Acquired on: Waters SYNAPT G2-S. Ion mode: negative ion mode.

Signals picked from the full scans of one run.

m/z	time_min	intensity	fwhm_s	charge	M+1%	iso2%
419.227	6.71	2.1e3	4	-	-	-
439.196	6.71	7.9e2	8	-	-	-
347.151	6.71	4.9e2	5	-	-	-
536.250	6.71	3.7e2	8	-	-	-
412.206	6.71	3.6e2	25	-	-	-
139.112	6.71	3.0e2	5	-	-	-
309.133	6.71	2.6e2	15	-	-	-
212.129	6.72	4.0e3	4	-	-	-
265.144	6.72	1.6e3	6	-	-	-
288.091	6.72	7.3e2	8	-	-	-
339.053	6.72	5.5e2	7	-	-	-
451.196	6.72	5.5e2	13	-	-	-
299.186	6.72	5.0e2	8	-	-	-
291.000	6.72	4.5e2	9	-	-	-
388.178	6.72	3.9e2	7	-	-	-
353.003	6.72	3.8e2	12	-	-	-
529.070	6.72	3.2e2	7	-	-	-
301.040	6.72	2.7e2	8	-	-	-
370.984	6.74	1.9e3	9	1	14	-
219.104	6.74	1.6e3	3	-	-	-
294.171	6.74	1.1e3	5	-	-	-
247.010	6.74	6.2e2	10	-	-	-
386.959	6.74	4.6e2	8	-	-	-
233.094	6.74	4.4e2	11	-	-	-
259.098	6.74	2.8e2	6	-	-	-
281.139	6.76	2.0e3	13	1	18	-
243.033	6.76	1.0e3	12	-	-	-
313.071	6.76	9.4e2	11	-	-	-
527.048	6.76	7.8e2	43	-	-	-
539.249	6.76	6.5e2	10	-	-	-
366.000	6.76	6.0e2	10	-	-	-
411.074	6.76	5.5e2	10	-	-	-
248.128	6.76	5.2e2	12	-	-	-
237.149	6.76	4.2e2	27	-	-	-
239.129	6.76	4.1e2	13	-	-	-
284.189	6.76	3.2e2	10	-	-	-
216.908	6.76	2.8e2	25	-	-	-
268.155	6.78	3.5e3	5	-	-	-
393.029	6.78	2.3e3	8	1	23	-
345.155	6.78	1.8e3	7	-	-	-
